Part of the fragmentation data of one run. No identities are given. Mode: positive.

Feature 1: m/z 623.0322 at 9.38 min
<peaks>
623.032 [100]
558.015 [25]
541.007 [8]
540.004 [78]
477.986 [27]
475.990 [15]
457.977 [4]
455.983 [16]
415.966 [10]
413.971 [10]
393.964 [16]
353.947 [4]
351.953 [7]
331.945 [10]
290.917 [4]
289.932 [5]
</peaks>

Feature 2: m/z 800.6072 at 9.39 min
<peaks>
800.606 [96]
798.632 [2]
797.629 [7]
472.361 [1]
186.060 [2]
185.059 [13]
184.055 [100]
178.089 [2]
132.079 [9]
124.976 [2]
105.086 [1]
104.081 [19]
86.069 [2]
</peaks>

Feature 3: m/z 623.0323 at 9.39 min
<peaks>
623.031 [100]
558.015 [25]
541.008 [10]
540.004 [80]
477.986 [31]
475.990 [18]
457.979 [5]
455.983 [13]
415.968 [10]
413.971 [11]
393.964 [16]
357.195 [6]
351.954 [6]
331.945 [9]
289.933 [5]
269.923 [4]
</peaks>

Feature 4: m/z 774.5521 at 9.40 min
<peaks>
774.553 [100]
772.612 [5]
772.533 [4]
771.556 [8]
770.541 [2]
757.559 [1]
733.509 [1]
732.500 [1]
731.502 [1]
721.490 [2]
613.543 [1]
613.492 [1]
612.504 [2]
519.499 [1]
518.490 [3]
500.485 [2]
471.326 [2]
371.249 [1]
346.264 [2]
309.207 [1]
262.235 [1]
255.201 [1]
186.063 [1]
185.059 [5]
184.055 [78]
163.988 [1]
120.941 [1]
104.081 [1]
</peaks>

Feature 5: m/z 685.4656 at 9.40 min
<peaks>
685.467 [100]
683.600 [16]
683.503 [13]
683.443 [15]
682.600 [38]
682.507 [6]
628.457 [6]
625.448 [6]
519.360 [8]
433.238 [6]
432.250 [19]
431.234 [11]
430.230 [25]
429.219 [57]
402.230 [9]
401.224 [80]
369.198 [15]
368.250 [9]
366.233 [5]
355.180 [16]
333.197 [6]
308.140 [8]
259.158 [7]
241.145 [8]
175.093 [6]
169.976 [7]
145.079 [7]
85.002 [6]
</peaks>

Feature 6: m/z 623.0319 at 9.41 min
<peaks>
623.032 [100]
558.016 [24]
541.006 [10]
540.004 [83]
477.986 [33]
475.989 [18]
457.980 [5]
455.983 [16]
415.968 [11]
413.970 [10]
393.964 [18]
373.958 [4]
353.949 [4]
351.951 [7]
331.945 [11]
290.918 [4]
289.932 [5]
269.924 [4]
</peaks>

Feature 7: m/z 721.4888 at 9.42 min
<peaks>
721.490 [100]
719.503 [8]
718.556 [5]
718.498 [9]
578.550 [2]
577.556 [3]
497.298 [2]
494.280 [2]
493.277 [7]
470.321 [2]
470.273 [4]
469.273 [19]
468.311 [2]
467.309 [2]
403.274 [2]
371.249 [2]
339.184 [2]
335.249 [2]
327.217 [2]
285.232 [3]
211.191 [2]
186.063 [4]
185.059 [8]
184.056 [59]
132.078 [2]
109.078 [3]
104.081 [5]
95.058 [2]
</peaks>

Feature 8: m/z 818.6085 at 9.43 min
<peaks>
818.606 [56]
816.599 [100]
815.579 [44]
814.595 [6]
800.601 [5]
799.597 [17]
798.593 [34]
764.514 [3]
763.516 [8]
761.538 [7]
760.536 [30]
759.533 [52]
757.513 [3]
747.506 [3]
636.541 [9]
635.540 [16]
614.558 [5]
613.556 [9]
508.204 [5]
497.390 [4]
341.198 [3]
185.058 [4]
184.056 [62]
178.086 [3]
146.961 [16]
132.078 [8]
104.081 [29]
86.068 [3]
</peaks>

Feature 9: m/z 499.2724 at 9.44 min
<peaks>
499.271 [68]
497.488 [2]
497.394 [100]
497.286 [3]
311.129 [2]
284.796 [2]
182.035 [2]
181.063 [2]
181.030 [4]
179.045 [1]
145.078 [1]
135.094 [2]
111.095 [1]
101.036 [2]
97.075 [2]
93.044 [2]
</peaks>

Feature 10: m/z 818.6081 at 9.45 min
<peaks>
818.608 [55]
816.601 [100]
815.587 [26]
814.594 [6]
800.601 [5]
799.599 [18]
798.595 [33]
764.522 [3]
763.516 [9]
761.536 [7]
760.535 [32]
759.532 [59]
748.510 [2]
747.505 [3]
636.539 [8]
635.539 [19]
614.555 [5]
613.554 [8]
341.202 [4]
224.184 [3]
185.061 [4]
184.055 [85]
178.088 [3]
146.961 [15]
133.080 [2]
132.079 [13]
104.081 [23]
86.070 [8]
</peaks>

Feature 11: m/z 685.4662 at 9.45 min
<peaks>
685.466 [100]
683.600 [2]
683.495 [2]
682.600 [3]
682.492 [1]
627.450 [1]
626.447 [2]
625.444 [5]
519.366 [1]
432.249 [2]
431.225 [1]
430.227 [4]
429.220 [15]
388.212 [1]
387.208 [2]
371.208 [1]
370.201 [4]
369.248 [1]
369.197 [14]
368.245 [1]
366.233 [1]
333.199 [1]
329.205 [1]
297.175 [1]
213.112 [1]
177.111 [1]
175.092 [1]
85.000 [1]
</peaks>

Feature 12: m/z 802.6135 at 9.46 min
<peaks>
802.613 [16]
800.606 [100]
472.361 [1]
185.058 [2]
184.056 [9]
178.089 [2]
132.079 [6]
105.085 [1]
104.081 [19]
</peaks>

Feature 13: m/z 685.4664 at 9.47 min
<peaks>
685.466 [100]
683.607 [1]
683.487 [1]
682.597 [1]
627.449 [1]
626.448 [2]
625.445 [5]
519.364 [1]
432.249 [1]
431.225 [1]
430.224 [4]
429.220 [17]
387.210 [3]
371.205 [1]
370.202 [4]
369.196 [17]
368.251 [1]
343.181 [1]
329.203 [1]
297.176 [1]
213.113 [1]
187.095 [1]
</peaks>

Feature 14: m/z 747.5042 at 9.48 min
<peaks>
747.503 [100]
745.591 [2]
745.510 [1]
744.589 [3]
611.543 [1]
605.422 [1]
604.535 [1]
603.534 [1]
497.295 [1]
496.293 [4]
495.290 [13]
494.281 [2]
493.274 [6]
473.309 [1]
359.253 [1]
353.297 [1]
312.253 [1]
311.249 [1]
309.234 [1]
243.072 [1]
186.058 [1]
185.059 [4]
184.055 [51]
124.975 [1]
121.076 [1]
</peaks>

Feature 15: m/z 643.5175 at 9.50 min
<peaks>
641.454 [13]
640.947 [8]
640.444 [13]
625.507 [4]
521.509 [3]
520.502 [12]
519.494 [34]
518.491 [100]
502.490 [11]
501.483 [37]
500.479 [96]
357.195 [4]
355.215 [3]
343.217 [6]
339.184 [4]
334.304 [4]
325.203 [4]
281.255 [4]
280.252 [25]
264.254 [5]
263.244 [11]
262.240 [65]
256.249 [3]
245.213 [3]
126.008 [3]
119.061 [3]
109.076 [4]
95.058 [3]
</peaks>

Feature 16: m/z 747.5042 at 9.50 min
<peaks>
747.504 [100]
745.592 [5]
745.490 [2]
744.590 [7]
744.455 [2]
604.538 [2]
603.537 [2]
497.300 [1]
496.294 [4]
495.289 [16]
494.279 [4]
493.274 [12]
428.368 [1]
361.271 [1]
312.255 [1]
311.246 [2]
309.230 [1]
185.059 [6]
184.055 [97]
135.095 [1]
124.976 [2]
91.012 [1]
86.069 [2]
</peaks>

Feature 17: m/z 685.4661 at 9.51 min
<peaks>
685.466 [100]
683.601 [13]
683.493 [14]
683.465 [13]
682.597 [21]
682.459 [6]
627.450 [3]
625.448 [9]
624.496 [3]
519.364 [7]
432.248 [5]
431.242 [4]
430.227 [7]
429.221 [17]
401.221 [6]
371.217 [4]
371.180 [3]
370.199 [4]
369.195 [27]
368.247 [3]
327.217 [3]
325.263 [3]
301.173 [3]
227.167 [3]
175.128 [2]
161.114 [4]
149.110 [3]
85.000 [5]
</peaks>

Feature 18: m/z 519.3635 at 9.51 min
<peaks>
519.364 [37]
517.385 [100]
517.288 [1]
516.357 [1]
502.392 [1]
500.477 [6]
475.337 [2]
408.234 [2]
407.237 [8]
309.096 [1]
280.254 [3]
262.240 [2]
261.163 [2]
238.139 [2]
237.131 [10]
165.071 [1]
143.064 [2]
135.094 [1]
133.079 [2]
133.040 [1]
123.092 [1]
121.077 [2]
119.060 [1]
117.045 [1]
97.038 [1]
91.029 [1]
83.057 [1]
79.026 [1]
</peaks>

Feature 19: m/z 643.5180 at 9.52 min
<peaks>
641.440 [15]
640.944 [4]
640.450 [11]
625.506 [4]
583.465 [5]
581.458 [4]
520.501 [12]
519.495 [42]
518.491 [100]
502.491 [13]
501.484 [41]
500.479 [99]
416.255 [11]
385.225 [3]
341.202 [4]
334.301 [5]
325.206 [3]
281.257 [5]
280.253 [26]
264.257 [6]
263.244 [15]
262.240 [66]
256.251 [5]
245.211 [4]
133.079 [3]
119.061 [5]
95.058 [6]
81.042 [3]
</peaks>

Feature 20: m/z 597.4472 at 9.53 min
<peaks>
597.448 [100]
595.432 [31]
595.299 [1]
594.421 [2]
582.458 [1]
539.412 [1]
345.232 [1]
345.197 [1]
344.218 [2]
343.215 [10]
342.204 [5]
341.200 [22]
340.188 [2]
339.184 [10]
338.167 [1]
319.219 [1]
313.206 [1]
295.195 [2]
287.151 [1]
283.155 [1]
173.076 [1]
161.113 [1]
151.092 [1]
121.080 [1]
109.074 [1]
105.044 [1]
85.001 [1]
</peaks>

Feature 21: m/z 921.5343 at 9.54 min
<peaks>
921.536 [12]
919.569 [4]
918.592 [8]
918.532 [4]
906.528 [3]
905.526 [7]
904.526 [8]
903.524 [12]
886.562 [3]
646.236 [4]
645.230 [15]
644.232 [21]
643.232 [42]
642.226 [8]
640.283 [4]
639.282 [4]
629.229 [3]
628.222 [13]
627.220 [42]
626.224 [40]
625.222 [100]
594.198 [5]
593.196 [6]
583.211 [6]
580.267 [2]
579.262 [3]
565.205 [4]
305.969 [9]
</peaks>

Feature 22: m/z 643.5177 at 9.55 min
<peaks>
641.468 [15]
640.448 [8]
625.504 [5]
583.470 [5]
581.454 [7]
520.503 [14]
519.493 [38]
518.491 [100]
502.490 [12]
501.483 [37]
500.481 [97]
416.254 [5]
385.227 [4]
357.196 [4]
355.180 [5]
343.218 [6]
341.200 [5]
339.184 [6]
327.220 [4]
325.205 [5]
281.256 [5]
280.252 [22]
264.256 [10]
263.244 [13]
262.241 [65]
256.252 [4]
245.212 [4]
133.078 [4]
</peaks>

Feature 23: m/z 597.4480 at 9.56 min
<peaks>
597.449 [100]
595.433 [29]
594.559 [1]
594.425 [4]
579.442 [1]
539.404 [1]
345.227 [1]
344.218 [1]
343.214 [7]
342.206 [5]
341.200 [18]
340.189 [2]
339.184 [8]
319.217 [1]
313.172 [1]
297.173 [1]
295.189 [1]
251.167 [1]
205.107 [1]
177.110 [1]
177.072 [1]
161.113 [1]
145.081 [2]
133.079 [1]
121.076 [1]
109.040 [1]
107.062 [1]
95.059 [1]
</peaks>

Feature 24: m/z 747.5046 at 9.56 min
<peaks>
747.505 [100]
745.591 [2]
745.504 [1]
744.591 [2]
603.533 [1]
499.310 [1]
498.310 [4]
497.306 [14]
495.291 [1]
493.271 [1]
492.262 [2]
491.260 [7]
475.320 [1]
314.267 [1]
313.265 [2]
307.218 [1]
239.223 [1]
185.058 [2]
184.055 [27]
124.977 [1]
</peaks>

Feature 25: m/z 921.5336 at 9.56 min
<peaks>
921.536 [11]
919.590 [4]
918.574 [5]
917.584 [2]
906.533 [4]
905.520 [5]
904.529 [7]
903.525 [10]
886.565 [3]
646.238 [6]
645.232 [14]
644.235 [20]
643.233 [36]
642.227 [9]
639.280 [3]
629.231 [3]
628.221 [13]
627.221 [38]
626.224 [41]
625.220 [100]
607.249 [2]
595.194 [4]
594.196 [3]
593.194 [8]
583.216 [4]
565.202 [5]
537.208 [2]
305.971 [6]
</peaks>

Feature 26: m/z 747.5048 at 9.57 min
<peaks>
747.504 [100]
745.590 [1]
745.504 [1]
744.585 [1]
499.311 [1]
498.310 [5]
497.306 [18]
493.270 [1]
492.263 [2]
491.258 [7]
475.325 [1]
314.268 [1]
313.265 [2]
307.219 [1]
239.222 [1]
185.059 [2]
184.055 [20]
127.016 [1]
</peaks>

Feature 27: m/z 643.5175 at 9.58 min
<peaks>
641.475 [17]
640.462 [6]
625.510 [4]
583.466 [4]
581.453 [6]
520.505 [17]
519.495 [34]
518.492 [100]
503.500 [4]
502.492 [15]
501.484 [36]
500.480 [89]
417.256 [4]
416.256 [11]
385.225 [4]
343.216 [11]
341.199 [6]
339.184 [16]
327.220 [4]
325.205 [8]
281.255 [5]
280.252 [26]
264.255 [8]
263.244 [16]
262.240 [67]
256.252 [4]
109.076 [4]
95.059 [4]
</peaks>

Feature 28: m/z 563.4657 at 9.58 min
<peaks>
561.443 [8]
561.412 [6]
545.453 [5]
314.269 [23]
313.264 [100]
307.218 [22]
282.269 [6]
257.236 [5]
239.224 [5]
234.179 [4]
233.176 [19]
215.164 [17]
205.181 [5]
187.129 [4]
173.112 [6]
159.096 [6]
149.112 [13]
147.095 [3]
145.080 [4]
135.094 [15]
131.062 [4]
123.093 [7]
121.077 [5]
109.075 [3]
107.060 [5]
95.058 [7]
93.042 [5]
81.041 [4]
</peaks>

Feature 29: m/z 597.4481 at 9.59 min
<peaks>
597.448 [100]
595.433 [43]
594.418 [5]
583.480 [1]
581.454 [1]
579.431 [1]
552.448 [1]
551.452 [1]
541.416 [1]
345.232 [1]
344.219 [2]
343.217 [6]
342.205 [3]
341.200 [15]
340.189 [4]
339.184 [15]
338.175 [1]
319.214 [1]
313.206 [1]
297.174 [1]
295.195 [2]
283.192 [1]
233.139 [1]
159.097 [1]
147.095 [1]
121.077 [1]
119.062 [1]
107.060 [1]
</peaks>

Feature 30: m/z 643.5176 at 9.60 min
<peaks>
641.472 [16]
641.435 [12]
625.504 [4]
585.448 [4]
581.454 [6]
520.503 [17]
519.495 [29]
518.491 [100]
503.492 [4]
502.493 [16]
501.484 [38]
500.480 [97]
416.254 [10]
385.227 [4]
357.195 [5]
343.216 [10]
341.199 [4]
340.190 [4]
339.185 [18]
334.302 [5]
325.206 [7]
280.253 [24]
264.256 [11]
263.244 [15]
262.240 [73]
256.251 [6]
245.215 [4]
133.078 [4]
</peaks>

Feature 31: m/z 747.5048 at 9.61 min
<peaks>
747.505 [62]
745.592 [5]
745.506 [3]
744.586 [8]
744.527 [2]
604.537 [1]
603.532 [4]
498.309 [3]
497.308 [8]
492.262 [2]
491.260 [5]
428.370 [2]
397.338 [1]
392.289 [1]
359.250 [1]
353.295 [2]
313.266 [2]
186.059 [1]
185.058 [7]
184.056 [100]
124.975 [1]
86.068 [1]
</peaks>

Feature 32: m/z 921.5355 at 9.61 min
<peaks>
921.534 [13]
919.569 [2]
919.530 [2]
918.588 [3]
918.539 [3]
906.524 [2]
905.524 [6]
904.525 [8]
903.523 [13]
647.239 [2]
646.235 [4]
645.231 [14]
644.233 [17]
643.232 [41]
642.221 [8]
639.281 [2]
629.224 [3]
628.221 [10]
627.221 [36]
626.225 [38]
625.222 [100]
595.192 [2]
594.200 [3]
593.194 [6]
584.211 [2]
583.208 [5]
565.199 [4]
305.971 [6]
</peaks>

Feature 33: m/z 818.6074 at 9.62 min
<peaks>
818.607 [79]
816.601 [100]
815.578 [16]
800.603 [7]
799.594 [19]
798.593 [33]
764.518 [4]
763.513 [16]
762.548 [5]
761.538 [10]
760.536 [46]
759.534 [86]
757.524 [3]
748.510 [4]
747.505 [8]
637.539 [3]
636.541 [14]
635.539 [27]
632.507 [3]
614.559 [5]
613.553 [13]
185.057 [3]
184.056 [63]
146.960 [17]
141.142 [3]
132.080 [11]
104.081 [15]
86.070 [3]
</peaks>

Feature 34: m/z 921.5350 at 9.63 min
<peaks>
921.533 [9]
919.531 [2]
918.575 [3]
918.527 [3]
905.523 [4]
904.526 [8]
903.523 [11]
646.232 [3]
645.231 [16]
644.233 [17]
643.232 [38]
642.225 [11]
639.285 [2]
629.220 [4]
628.222 [11]
627.220 [31]
626.224 [44]
625.221 [100]
607.247 [2]
595.198 [3]
594.197 [2]
593.196 [6]
585.212 [2]
584.210 [2]
583.209 [5]
566.205 [2]
565.198 [4]
305.969 [7]
</peaks>

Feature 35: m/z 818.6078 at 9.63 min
<peaks>
818.608 [72]
816.600 [100]
815.630 [6]
815.567 [16]
800.596 [5]
799.595 [16]
798.591 [27]
764.512 [3]
763.519 [12]
762.544 [3]
761.536 [10]
760.534 [36]
759.533 [76]
757.502 [3]
748.522 [3]
747.505 [4]
637.552 [4]
636.542 [9]
635.539 [26]
633.513 [3]
614.562 [6]
613.556 [9]
184.055 [56]
146.961 [21]
132.079 [12]
113.108 [2]
104.081 [25]
86.066 [2]
</peaks>

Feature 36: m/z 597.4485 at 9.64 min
<peaks>
597.448 [100]
595.433 [51]
594.518 [3]
594.417 [13]
580.443 [2]
579.430 [2]
497.278 [2]
355.181 [2]
345.231 [2]
345.196 [2]
344.220 [3]
343.217 [14]
343.179 [2]
342.204 [5]
341.200 [19]
340.189 [5]
339.184 [15]
338.176 [2]
325.206 [2]
323.192 [2]
297.173 [2]
291.146 [2]
235.114 [2]
169.081 [2]
147.095 [2]
133.079 [2]
107.060 [2]
81.042 [2]
</peaks>

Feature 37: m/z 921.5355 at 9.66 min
<peaks>
921.536 [9]
919.604 [2]
919.539 [2]
918.556 [2]
906.523 [3]
905.526 [5]
904.528 [9]
903.523 [11]
646.233 [4]
645.231 [15]
644.233 [18]
643.231 [40]
642.223 [10]
629.225 [3]
628.222 [14]
627.220 [35]
626.225 [43]
625.221 [100]
607.256 [2]
595.194 [2]
594.198 [3]
593.192 [7]
585.210 [2]
584.214 [2]
583.207 [4]
566.207 [1]
565.198 [5]
305.973 [5]
</peaks>

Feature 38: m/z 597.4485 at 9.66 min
<peaks>
597.448 [100]
595.433 [88]
594.589 [3]
594.523 [3]
594.422 [11]
581.454 [2]
579.435 [3]
345.232 [3]
344.216 [5]
343.217 [18]
343.179 [2]
342.203 [10]
341.201 [29]
340.185 [5]
339.186 [18]
325.206 [4]
323.190 [2]
237.057 [3]
225.146 [2]
211.130 [2]
161.115 [2]
159.096 [2]
147.095 [2]
137.075 [2]
133.078 [3]
123.094 [2]
119.062 [2]
95.058 [3]
</peaks>

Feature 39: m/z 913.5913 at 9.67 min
<peaks>
913.593 [83]
911.721 [29]
911.596 [25]
911.549 [18]
910.714 [28]
910.653 [11]
910.541 [28]
909.548 [9]
885.554 [10]
773.521 [9]
686.525 [7]
685.531 [24]
684.528 [100]
683.524 [89]
672.308 [7]
671.309 [7]
640.282 [7]
639.281 [10]
597.452 [8]
579.281 [9]
517.272 [10]
447.296 [6]
446.292 [14]
445.288 [12]
372.252 [6]
305.970 [12]
184.056 [11]
104.081 [14]
</peaks>

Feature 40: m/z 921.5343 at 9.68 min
<peaks>
921.536 [9]
919.549 [2]
918.585 [2]
918.531 [3]
906.516 [2]
905.518 [7]
904.528 [6]
903.523 [9]
646.236 [4]
645.229 [15]
644.234 [18]
643.231 [37]
642.222 [7]
629.226 [2]
628.223 [9]
627.221 [38]
626.225 [41]
625.221 [100]
595.195 [3]
594.191 [3]
593.195 [8]
585.207 [2]
584.210 [2]
583.209 [5]
582.204 [2]
565.198 [4]
549.200 [2]
305.971 [6]
</peaks>

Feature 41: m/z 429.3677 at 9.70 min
<peaks>
429.367 [17]
427.301 [3]
275.188 [3]
261.172 [5]
247.159 [4]
233.140 [5]
219.122 [9]
205.108 [19]
201.109 [5]
192.091 [3]
191.089 [20]
189.113 [3]
187.095 [7]
179.090 [4]
177.073 [21]
175.091 [4]
166.075 [11]
165.072 [100]
163.092 [21]
159.097 [3]
149.075 [8]
145.079 [3]
137.075 [4]
135.059 [5]
123.060 [3]
121.076 [3]
109.076 [3]
95.059 [3]
</peaks>

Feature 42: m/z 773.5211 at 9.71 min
<peaks>
773.521 [100]
771.623 [1]
771.541 [2]
770.600 [1]
770.541 [1]
518.283 [2]
517.274 [7]
499.306 [2]
498.309 [5]
497.307 [19]
475.324 [1]
429.082 [3]
385.270 [1]
372.098 [1]
371.094 [3]
359.020 [4]
356.062 [1]
355.062 [8]
313.266 [3]
299.050 [4]
297.072 [1]
285.002 [2]
281.040 [1]
239.224 [1]
223.049 [3]
184.055 [19]
156.079 [1]
149.025 [1]
</peaks>

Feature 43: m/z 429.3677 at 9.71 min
<peaks>
429.368 [18]
427.298 [8]
373.303 [3]
317.238 [3]
275.192 [2]
233.138 [9]
219.123 [11]
206.107 [4]
205.107 [23]
201.114 [4]
191.091 [13]
189.109 [3]
187.094 [2]
177.110 [4]
177.073 [20]
176.096 [3]
175.093 [7]
173.113 [2]
166.074 [12]
165.072 [100]
163.091 [28]
159.096 [3]
149.075 [18]
137.074 [4]
135.058 [4]
121.080 [3]
109.078 [3]
95.060 [2]
</peaks>

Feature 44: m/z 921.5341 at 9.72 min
<peaks>
921.534 [12]
919.613 [2]
919.531 [2]
918.547 [3]
906.519 [2]
905.518 [4]
904.528 [8]
903.526 [9]
646.233 [5]
645.230 [16]
644.233 [16]
643.233 [40]
642.224 [10]
629.224 [3]
628.225 [11]
627.221 [33]
626.224 [42]
625.221 [100]
611.227 [1]
595.199 [3]
594.197 [4]
593.194 [7]
584.215 [2]
583.210 [4]
567.201 [2]
566.203 [2]
565.201 [4]
305.971 [6]
</peaks>

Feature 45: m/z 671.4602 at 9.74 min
<peaks>
671.461 [100]
669.470 [35]
668.588 [5]
668.514 [9]
613.450 [3]
612.442 [3]
611.451 [5]
610.447 [3]
609.454 [6]
548.541 [3]
505.326 [2]
417.257 [5]
416.252 [24]
415.206 [4]
413.223 [3]
393.222 [3]
388.202 [5]
376.172 [4]
375.171 [14]
371.252 [4]
357.233 [2]
355.177 [5]
354.202 [3]
339.186 [3]
308.282 [4]
297.269 [3]
261.097 [7]
147.992 [4]
</peaks>

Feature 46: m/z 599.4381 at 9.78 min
<peaks>
597.448 [100]
596.437 [43]
580.437 [3]
579.436 [5]
553.451 [3]
539.405 [4]
497.393 [6]
345.201 [6]
344.218 [7]
344.185 [8]
343.216 [34]
343.179 [47]
342.204 [12]
341.200 [42]
340.186 [5]
339.184 [6]
327.180 [3]
326.211 [6]
325.206 [28]
324.192 [3]
323.190 [5]
313.205 [3]
283.155 [3]
243.122 [4]
241.144 [3]
237.061 [3]
185.116 [3]
149.112 [4]
</peaks>

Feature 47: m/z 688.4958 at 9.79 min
<peaks>
688.492 [8]
686.493 [5]
686.009 [3]
685.502 [10]
627.458 [1]
435.253 [1]
434.252 [9]
433.252 [32]
432.250 [100]
431.240 [1]
387.239 [1]
387.211 [2]
385.233 [1]
369.252 [5]
369.193 [2]
368.250 [18]
349.266 [2]
327.220 [2]
325.265 [2]
234.134 [2]
169.976 [1]
166.066 [1]
97.075 [1]
</peaks>

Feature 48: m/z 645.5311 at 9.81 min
<peaks>
643.489 [100]
642.481 [70]
583.466 [25]
582.453 [13]
521.511 [37]
520.506 [93]
519.498 [32]
518.491 [80]
503.501 [40]
502.496 [76]
501.486 [29]
500.481 [64]
389.257 [10]
389.227 [9]
387.246 [19]
386.230 [18]
385.229 [12]
349.267 [13]
343.218 [43]
339.186 [11]
327.219 [11]
280.254 [58]
265.258 [13]
264.256 [59]
263.243 [12]
262.240 [45]
256.249 [9]
135.095 [11]
</peaks>

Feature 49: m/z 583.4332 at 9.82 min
<peaks>
583.433 [100]
581.451 [15]
580.602 [1]
580.441 [7]
565.453 [1]
558.017 [3]
527.398 [1]
339.181 [1]
330.203 [2]
329.199 [5]
328.188 [11]
327.184 [40]
326.205 [3]
325.204 [17]
325.165 [1]
323.189 [1]
199.131 [1]
191.049 [1]
187.129 [1]
161.113 [1]
159.097 [1]
147.097 [1]
145.081 [1]
133.077 [1]
131.062 [1]
123.095 [1]
121.078 [1]
107.059 [1]
</peaks>

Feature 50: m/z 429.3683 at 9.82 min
<peaks>
429.366 [15]
427.297 [8]
373.302 [3]
317.239 [4]
261.173 [4]
233.141 [7]
219.123 [9]
205.105 [17]
201.112 [3]
192.092 [4]
191.088 [18]
187.093 [4]
184.054 [3]
177.072 [14]
175.096 [5]
173.113 [3]
173.076 [3]
167.051 [9]
166.076 [9]
165.072 [100]
163.091 [10]
159.094 [3]
151.055 [6]
150.079 [4]
149.075 [12]
137.075 [4]
109.077 [4]
95.059 [5]
</peaks>

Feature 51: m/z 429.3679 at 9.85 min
<peaks>
429.368 [14]
401.334 [2]
303.222 [3]
247.156 [3]
233.138 [3]
219.122 [10]
205.106 [16]
201.110 [4]
192.093 [2]
191.089 [19]
189.109 [2]
187.093 [3]
179.087 [3]
177.109 [4]
177.073 [21]
175.094 [7]
173.113 [3]
167.050 [6]
166.075 [11]
165.072 [100]
163.092 [21]
159.097 [4]
151.054 [6]
149.075 [12]
137.074 [5]
137.038 [3]
135.059 [4]
109.076 [3]
</peaks>

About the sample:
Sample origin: Sarcophyton trocheliophorum
Acquired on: maXis
Study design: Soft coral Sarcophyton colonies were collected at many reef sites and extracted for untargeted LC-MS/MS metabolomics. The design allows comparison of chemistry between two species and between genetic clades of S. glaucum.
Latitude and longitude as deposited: 7.18 N, 134.36 E
Material: soft coral tissue, dried
Method: C18 reverse phase, ESI positive, maXis
Extract: dichloromethane-methanol (1:1)
Title: Sarcophyton coral samples from Palau
